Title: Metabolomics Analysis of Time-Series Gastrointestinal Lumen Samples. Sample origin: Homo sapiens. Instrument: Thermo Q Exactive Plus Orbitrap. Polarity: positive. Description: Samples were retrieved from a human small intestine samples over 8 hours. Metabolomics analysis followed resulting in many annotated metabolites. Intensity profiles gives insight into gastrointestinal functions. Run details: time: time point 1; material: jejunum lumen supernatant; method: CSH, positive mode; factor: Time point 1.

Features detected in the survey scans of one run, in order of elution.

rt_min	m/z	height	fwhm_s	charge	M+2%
5.78	278.2491	7.8e4	7	-	-
5.79	142.0043	3.7e5	18	-	-
5.79	196.2222	9.2e4	6	-	-
5.79	160.0150	8.8e4	6	-	-
5.79	490.8716	8.1e4	6	-	-
5.80	216.9235	4.9e5	27	-	-
5.80	227.2073	9.2e4	4	-	-
5.80	602.8622	1.3e5	3	-	-
5.80	304.2621	9.0e4	7	-	-
5.80	160.0317	8.0e4	4	-	-
5.81	188.0548	3.3e5	167	-	-
5.81	334.2366	1.3e5	6	-	-
5.81	342.8699	9.6e4	22	-	-
5.81	217.0984	9.2e4	8	-	-
5.81	161.0074	8.7e4	2	-	-
5.81	215.0362	8.0e4	13	-	-
5.82	472.9037	2.7e5	26	-	-
5.82	140.9978	1.4e5	11	-	-
5.82	354.8959	1.1e5	3	-	-
5.82	200.9528	7.2e4	11	-	-
5.83	230.1412	8.5e4	17	-	-
5.83	158.0198	1.3e5	12	-	-
5.83	745.6243	1.1e5	4	-	-
5.83	422.8835	1.1e5	14	-	-
5.84	218.9206	1.9e5	27	-	-
5.84	125.9867	8.9e4	3	-	-
5.85	214.0374	2.8e5	3	-	-
5.85	242.1217	2.1e5	170	-	-
5.85	530.8623	1.2e5	12	-	-
5.86	676.8665	1.1e5	4	-	-
5.86	130.1618	1.1e5	4	-	-
5.86	566.8906	7.2e4	2	-	-
5.87	547.3477	3.1e5	4	-	-
5.87	524.8450	9.3e4	5	-	-
5.87	492.8860	9.2e4	10	-	-
5.87	432.2399	7.8e4	7	-	-
5.87	675.4565	3.0e5	4	1	-
5.87	198.1775	2.9e5	8	-	-
5.87	603.3139	2.9e5	4	1	-
5.87	548.3501	1.9e5	3	-	-
5.87	977.6180	1.7e5	4	1	26
5.87	748.5448	1.6e5	2	-	-
5.87	158.1910	1.2e5	6	-	-
5.87	936.7532	8.6e4	4	-	-
5.87	243.9424	8.2e4	8	-	-
5.88	158.9646	2.7e5	27	-	-
5.88	153.1391	1.8e5	31	-	-
5.88	697.4379	1.4e5	3	-	-
5.88	198.2378	7.9e4	10	-	-
5.88	228.1971	7.7e4	12	-	-
5.89	574.5192	3.7e5	5	1	-
5.89	159.0271	1.4e5	10	-	-
5.89	346.8822	1.3e5	26	-	-
5.89	199.1813	1.1e5	4	-	-
5.89	942.7117	8.9e4	5	-	-
5.90	552.5369	2.3e5	4	-	-
5.90	218.0851	1.5e5	10	-	-
5.90	214.0675	1.9e5	15	-	-
5.90	196.1619	1.4e5	16	-	-
5.90	410.8575	1.1e5	8	-	-
5.90	158.0645	7.9e4	12	-	-
5.90	217.0985	7.7e4	4	-	-
5.91	142.0043	3.5e5	9	-	-
5.91	420.8865	3.2e5	26	-	-
5.91	608.8787	2.0e5	21	-	-
5.91	466.8868	1.9e5	25	-	-
5.91	140.9979	1.3e5	7	-	-
5.91	215.1058	9.3e4	6	-	-
5.92	941.7088	1.6e5	6	-	-
5.92	616.5355	1.5e5	4	-	-
5.92	157.9915	8.3e4	5	-	-
5.93	213.2285	1.7e5	11	-	-
5.93	602.5199	1.5e5	3	-	-
5.93	214.9575	1.4e5	8	-	-
5.93	304.8955	8.9e4	6	-	-
5.93	214.1444	4.8e5	3	-	-
5.93	214.9546	1.1e5	5	-	-
5.93	213.2320	9.8e4	4	-	-
5.93	187.1269	8.7e4	15	-	-
5.94	196.1566	8.6e4	6	-	-
5.94	198.1358	8.4e4	10	-	-
5.95	560.4730	3.9e5	4	1	-
5.95	582.5955	2.3e5	4	1	-
5.95	151.0971	1.8e5	6	-	-
5.95	553.3706	1.8e5	4	1	-
5.95	638.6578	1.7e5	4	1	-
5.95	130.1622	9.3e4	2	-	-
5.95	268.2278	8.2e4	16	-	-
5.95	302.3068	7.2e4	10	-	-
5.96	559.5196	4.6e5	3	1	-
5.96	668.6213	3.1e5	4	1	-
5.96	624.6427	2.8e5	3	-	-
5.96	318.2417	2.6e5	25	-	-
5.96	252.0467	2.3e5	22	-	-
5.96	336.2520	2.1e5	25	-	-
5.96	515.4148	2.0e5	4	-	-
5.96	638.6106	1.7e5	4	1	-
5.96	598.8501	1.7e5	9	-	-
5.96	494.4128	1.3e5	6	-	-
5.96	414.8699	1.2e5	24	-	-
